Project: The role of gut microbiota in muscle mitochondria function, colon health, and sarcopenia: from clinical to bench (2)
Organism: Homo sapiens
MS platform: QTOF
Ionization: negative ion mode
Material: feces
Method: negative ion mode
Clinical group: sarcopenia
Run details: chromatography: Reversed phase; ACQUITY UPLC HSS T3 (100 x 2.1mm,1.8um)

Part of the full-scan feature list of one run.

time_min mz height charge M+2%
5.55 197.930 3.8e2 - -
5.56 191.035 3.0e2 - -
5.58 255.159 2.7e2 - -
5.59 276.160 5.7e2 - -
5.59 261.813 3.8e2 - -
5.59 270.974 3.1e2 - -
5.60 184.877 4.1e2 - -
5.60 201.149 2.6e2 - -
5.61 217.851 5.0e2 - -
5.61 254.948 3.8e2 - -
5.61 200.904 2.8e2 - -
5.62 261.170 3.3e2 - -
5.62 110.984 3.0e2 - -
5.62 327.217 2.8e2 - -
5.65 534.196 1.0e3 - -
5.65 369.173 8.1e2 - -
5.65 507.177 5.5e2 - -
5.65 367.209 4.5e2 - -
5.65 618.043 7.4e2 - -
5.65 455.206 6.4e2 - -
5.66 616.047 7.8e2 - -
5.66 271.060 6.5e2 - -
5.66 553.174 6.2e2 - -
5.67 127.113 9.2e2 - -
5.67 403.269 8.4e2 - -
5.67 225.113 6.7e2 - -
5.67 181.123 4.3e2 - -
5.67 268.953 3.6e2 - -
5.68 194.956 4.9e2 - -
5.70 119.037 3.1e2 - -
5.70 222.836 3.7e2 - -
5.71 363.941 2.7e2 - -
5.72 127.871 3.6e2 - -
5.72 216.881 3.5e2 - -
5.73 257.176 3.6e2 - -
5.74 255.160 3.1e2 - -
5.75 366.937 8.4e2 - -
5.75 218.080 8.1e2 - -
5.75 249.085 5.9e2 - -
5.75 116.051 5.2e2 - -
5.75 220.095 5.1e2 - -
5.75 286.102 4.7e2 - -
5.75 567.298 4.1e2 - -
5.75 174.089 3.4e2 - -
5.75 157.087 3.2e2 - -
5.75 328.071 7.1e2 - -
5.75 353.990 5.9e2 - -
5.75 160.110 5.4e2 - -
5.75 389.967 5.1e2 - -
5.75 203.094 3.9e2 - -
5.75 158.095 3.4e2 - -
5.75 981.016 2.5e2 - -
5.76 351.993 1.0e3 - -
5.76 387.970 5.4e2 - -
5.78 331.247 5.9e2 - -
5.80 269.137 2.4e2 - -
5.83 92.929 3.1e2 - -
5.84 485.220 6.6e2 - -
5.85 395.080 5.5e2 - -
5.85 342.098 4.3e2 - -
5.85 461.948 4.8e2 - -
5.85 116.972 3.0e2 - -
5.86 520.217 7.9e2 - -
5.86 514.283 6.9e2 - -
5.86 461.913 3.6e2 - -
5.87 407.279 4.2e2 - -
5.87 143.991 3.4e2 - -
5.88 329.232 6.8e2 - -
5.88 119.037 2.5e2 - -
5.90 258.819 4.9e2 - -
5.90 363.941 3.0e2 - -
5.92 211.947 8.7e2 - -
5.92 171.889 3.1e2 - -
5.93 257.175 3.8e2 - -
5.93 261.813 3.0e2 - -
5.93 520.910 3.0e2 - -
5.94 92.929 3.0e2 - -
5.94 206.974 3.0e2 - -
5.95 269.136 3.2e2 - -
5.95 143.991 3.6e2 - -
5.95 173.118 3.1e2 - -
5.96 497.346 3.9e2 - -
5.97 110.984 2.9e2 - -
5.98 311.998 3.5e2 - -
5.99 119.947 5.8e2 - -
5.99 216.880 4.1e2 - -
6.00 245.895 7.5e2 - -
6.00 323.184 4.1e2 - -
6.00 127.871 3.2e2 - -
6.00 218.005 2.8e2 - -
6.01 255.159 3.5e2 - -
6.01 253.826 3.3e2 - -
6.04 185.155 6.4e2 - -
6.05 393.979 9.8e2 - -
6.05 519.223 7.1e2 - -
6.05 503.257 5.1e2 - -
6.05 371.074 3.9e2 - -
6.05 103.977 3.8e2 - -
6.06 292.139 7.4e2 - -
6.06 265.121 7.2e2 - -
6.06 336.103 6.7e2 - -
6.06 348.059 5.7e2 - -
6.06 267.100 5.4e2 - -
6.06 183.139 5.2e2 - -
6.06 489.208 3.7e2 - -
6.06 372.050 3.2e2 - -
6.07 303.068 9.0e2 - -
6.07 287.101 6.0e2 - -
6.07 415.064 4.5e2 - -
6.07 358.003 3.9e2 - -
6.07 387.041 3.2e2 - -
6.07 352.013 3.0e2 - -
6.10 110.984 3.3e2 - -
6.11 373.167 3.6e2 - -
6.11 311.997 3.5e2 - -
6.11 171.102 3.3e2 - -
6.12 257.082 9.7e2 - -
6.12 397.168 4.6e2 - -
6.12 981.015 3.2e2 - -
6.12 269.137 3.1e2 - -
6.12 121.944 2.5e2 - -
6.13 540.273 3.5e2 - -
6.14 158.847 3.6e2 - -
6.14 520.909 3.2e2 - -
6.14 172.882 3.2e2 - -
6.14 119.037 3.0e2 - -
6.14 197.930 4.1e2 - -
6.14 275.185 2.7e2 - -
6.16 257.175 4.2e2 - -
6.18 127.113 2.4e2 - -
6.19 331.248 7.9e2 - -
6.19 206.974 2.9e2 - -
6.19 261.813 2.7e2 - -
6.19 299.005 2.5e2 - -
6.22 551.203 4.8e2 - -
6.22 222.830 4.6e2 - -
6.22 981.015 3.3e2 - -
6.23 129.092 4.7e2 - -
6.23 256.822 4.5e2 - -
6.24 159.045 6.2e2 - -
6.24 255.159 3.8e2 - -
6.25 253.144 8.0e2 - -
6.25 173.013 4.5e2 - -
6.25 204.030 3.7e2 - -
6.26 220.846 4.6e2 - -
6.26 254.949 3.4e2 - -
6.27 299.185 5.1e2 - -
6.27 217.850 4.6e2 - -
6.28 103.977 2.9e2 - -
6.29 138.019 3.2e2 - -
6.30 139.113 5.9e2 - -
6.30 499.917 2.7e2 - -
6.31 371.116 4.0e2 - -
6.33 177.845 4.9e2 - -
6.34 243.160 4.0e2 - -
6.34 179.841 4.5e2 - -
6.35 200.905 3.3e2 - -
6.35 200.138 2.5e2 - -
6.37 363.941 3.7e2 - -
6.39 366.173 7.2e2 - -
6.39 955.968 4.9e2 - -
6.39 271.191 3.3e2 - -
6.39 981.016 2.9e2 - -
6.39 211.000 2.6e2 - -
6.39 373.168 3.3e2 - -
6.40 520.907 3.4e2 - -
6.40 285.206 2.9e2 - -
6.41 231.159 3.1e2 - -
6.42 241.144 4.5e2 - -
6.42 182.930 3.6e2 - -
6.42 283.151 2.9e2 - -
6.43 501.321 8.2e2 - -
6.43 197.930 3.9e2 - -
6.44 206.975 3.3e2 - -
6.44 261.813 2.8e2 - -
6.44 218.006 3.2e2 - -
6.44 364.939 2.5e2 - -
6.47 375.183 3.1e2 - -
6.48 141.128 8.6e2 - -
6.49 587.285 6.9e2 1 -
6.49 589.301 6.3e2 - -
6.50 317.150 4.2e2 - -
6.50 493.292 2.8e2 - -
6.51 222.832 4.8e2 - -
6.51 335.185 3.9e2 - -
6.54 551.303 4.6e2 - -
6.54 136.892 3.1e2 - -
6.56 182.930 3.9e2 - -
6.57 158.847 3.5e2 - -
6.58 385.132 9.4e2 - -
6.58 200.138 3.0e2 - -
6.59 473.241 4.1e2 - -
6.60 200.904 3.3e2 - -
6.60 270.975 2.9e2 - -
6.63 101.002 2.7e2 - -
6.63 166.865 4.5e2 - -
6.64 241.793 3.0e2 - -
6.65 418.323 3.5e2 - -
6.66 364.939 2.8e2 - -
6.67 110.984 4.0e2 - -
6.68 497.348 6.7e2 - -
6.68 253.827 3.7e2 - -
6.68 168.914 3.5e2 - -
6.71 243.159 5.5e2 - -
6.71 229.181 2.9e2 - -
6.74 283.152 3.4e2 - -
6.74 326.013 2.9e2 - -
6.76 103.977 3.9e2 - -
6.78 240.924 3.1e2 - -
6.78 158.847 2.6e2 - -
6.78 182.930 3.4e2 - -
6.78 101.002 3.0e2 - -
6.78 768.862 2.5e2 - -
6.81 218.006 3.3e2 - -
6.81 499.916 2.6e2 - -
6.83 141.128 2.8e2 - -
6.83 285.206 2.8e2 - -
6.83 259.191 8.8e2 - -
6.85 329.232 4.5e2 - -
6.85 364.939 2.9e2 - -
6.87 551.303 7.8e2 - -
6.87 393.276 6.0e2 - -
6.87 260.946 4.4e2 - -
6.87 539.303 3.5e2 - -
6.87 157.088 3.4e2 - -
6.87 116.972 3.4e2 - -
6.88 451.061 4.5e2 - -
6.88 443.256 4.1e2 - -
6.88 197.930 3.5e2 - -
6.88 200.904 3.4e2 - -
6.90 391.285 7.9e2 - -
6.90 247.892 3.4e2 - -
6.90 634.889 3.2e2 - -
6.91 253.827 3.2e2 - -
6.91 153.869 3.1e2 - -
6.92 198.907 7.9e2 - -
6.92 270.974 3.3e2 - -
6.93 187.133 4.0e2 - -
6.93 191.858 3.5e2 - -
6.93 565.282 3.8e2 - -
6.93 185.118 2.9e2 - -
6.95 224.826 4.1e2 - -
6.95 258.819 4.0e2 - -
6.96 448.305 7.4e2 - -
6.96 182.930 4.1e2 - -
6.96 240.924 2.9e2 - -
6.97 173.013 4.0e2 - -
6.98 155.144 8.2e2 - -
6.98 92.929 2.8e2 - -
7.00 143.108 9.7e2 - -
7.00 157.091 3.1e2 - -
7.00 270.974 3.0e2 - -
7.03 556.218 9.6e2 - -
7.03 189.861 3.8e2 - -
7.03 239.165 3.7e2 - -
7.03 197.963 2.9e2 - -
7.04 410.230 5.8e2 - -
7.04 193.815 3.5e2 - -
7.04 211.000 2.9e2 - -
7.04 218.006 2.7e2 - -
7.05 498.287 8.8e2 - -
7.05 222.831 5.2e2 - -
7.06 255.065 3.8e2 - -
7.07 315.253 4.6e2 - -
7.08 391.284 5.6e2 - -
7.08 451.305 4.7e2 - -
7.09 553.319 7.6e2 - -
7.09 222.834 3.1e2 - -
7.09 247.892 2.6e2 - -
7.10 650.864 2.7e2 - -
7.13 177.913 3.0e2 - -
7.13 217.850 2.3e2 - -
7.15 467.277 3.4e2 - -
7.16 155.865 7.4e2 - -
7.17 595.346 9.6e2 1 -
7.17 627.293 4.6e2 - -
7.17 364.938 3.5e2 - -
7.17 236.105 3.4e2 - -
7.17 629.307 6.2e2 - -
7.17 356.171 4.0e2 - -
7.17 221.154 3.3e2 - -
7.18 153.868 9.5e2 - -
7.18 656.327 7.3e2 - -
7.18 654.311 6.7e2 1 -
7.18 768.861 2.5e2 - -
7.19 451.268 6.2e2 - -
7.19 493.292 4.4e2 - -
7.19 590.304 4.0e2 - -
7.21 267.124 7.4e2 - -
7.22 391.282 7.1e2 - -
7.22 270.974 3.0e2 - -
7.22 197.930 2.9e2 - -
7.23 101.002 3.5e2 - -
7.23 116.972 3.1e2 - -
7.25 399.221 3.7e2 - -
7.27 197.962 3.0e2 - -
7.27 269.175 2.8e2 - -
7.27 427.215 6.7e2 - -
7.28 220.845 3.1e2 - -
7.29 197.929 3.5e2 - -
7.29 770.862 2.9e2 - -
7.30 218.006 3.2e2 - -
7.31 201.025 8.3e2 - -
7.31 143.991 3.8e2 - -
7.31 217.850 2.8e2 - -
7.32 768.860 3.3e2 - -
7.32 269.248 4.6e2 - -
7.35 115.921 3.5e2 - -
7.36 256.822 3.3e2 - -
7.37 214.153 4.7e2 - -
7.37 247.892 4.5e2 - -
7.37 465.302 3.8e2 - -
7.37 284.931 2.9e2 - -
7.39 169.159 6.7e2 - -
7.39 315.253 4.1e2 - -
7.40 983.990 3.7e2 - -
7.40 78.959 3.4e2 - -
7.40 211.000 3.4e2 - -
7.41 182.930 5.1e2 - -
7.42 313.237 4.4e2 - -
7.42 197.963 2.7e2 - -
7.44 101.002 4.7e2 - -
7.44 193.816 3.1e2 - -
7.46 206.975 3.4e2 - -
7.47 424.245 4.2e2 - -
7.47 255.631 3.3e2 - -
7.47 145.865 5.3e2 - -
7.47 451.304 4.3e2 - -
7.48 270.974 3.6e2 - -
7.50 240.924 3.1e2 - -
7.51 134.872 3.3e2 - -
7.51 293.175 2.7e2 - -
7.52 523.308 9.4e2 1 -
7.54 554.120 5.4e2 - -
7.55 783.574 8.5e2 - -
7.55 476.261 6.2e2 - -
7.55 473.286 6.0e2 - -
7.55 449.244 5.4e2 - -
7.55 552.125 5.3e2 - -
7.57 437.341 8.8e2 - -
7.57 499.331 4.7e2 - -
7.57 211.133 3.8e2 - -
7.58 488.236 7.0e2 - -
7.59 200.905 2.9e2 - -
7.60 545.295 8.0e2 - -
7.60 521.250 6.5e2 - -
7.60 195.139 6.2e2 - -
7.60 515.336 6.0e2 - -
7.60 548.270 5.3e2 - -
7.60 634.889 3.2e2 - -
7.60 311.222 2.9e2 - -
7.60 770.861 2.7e2 - -
7.62 223.840 2.8e2 - -
7.63 170.887 8.2e2 - -
7.64 509.223 7.7e2 - -
7.64 227.201 7.3e2 - -
7.64 78.960 3.8e2 - -
7.64 161.914 3.5e2 - -
7.65 524.170 5.2e2 - -
7.66 449.289 6.3e2 - -
7.67 102.923 2.9e2 - -
7.67 172.884 5.8e2 - -
7.68 735.378 9.3e2 - -
7.68 713.333 4.0e2 - -
7.68 471.241 3.0e2 - -
7.69 738.352 9.4e2 - -
7.69 675.357 8.1e2 - -
7.70 182.930 3.4e2 - -
7.70 269.248 3.0e2 - -
7.71 260.946 4.9e2 - -
7.71 173.013 4.0e2 - -
7.71 211.000 2.7e2 - -
7.71 319.204 9.4e2 - -
7.72 500.912 3.0e2 - -
7.75 499.329 7.4e2 1 -
7.75 436.246 6.9e2 - -
7.75 293.175 4.4e2 - -
7.75 472.312 3.9e2 - -
7.76 193.816 3.1e2 - -
7.76 201.904 3.7e2 - -
7.77 222.830 3.7e2 - -
7.77 206.975 2.9e2 - -
7.78 171.104 4.1e2 - -
7.78 194.955 3.2e2 - -
7.79 387.253 7.6e2 - -
7.79 494.361 6.0e2 - -
7.79 311.222 4.3e2 - -
7.79 191.858 4.1e2 - -
7.79 279.767 2.8e2 - -
7.80 215.165 4.5e2 - -
7.80 200.905 3.3e2 - -
7.81 102.923 3.1e2 - -
7.81 770.860 2.6e2 - -
7.82 240.924 3.4e2 - -
7.84 349.214 6.8e2 - -
7.85 172.142 3.5e2 - -
7.85 576.328 2.8e2 - -
7.86 182.930 3.7e2 - -
7.86 218.005 2.9e2 - -
7.87 389.268 5.3e2 - -
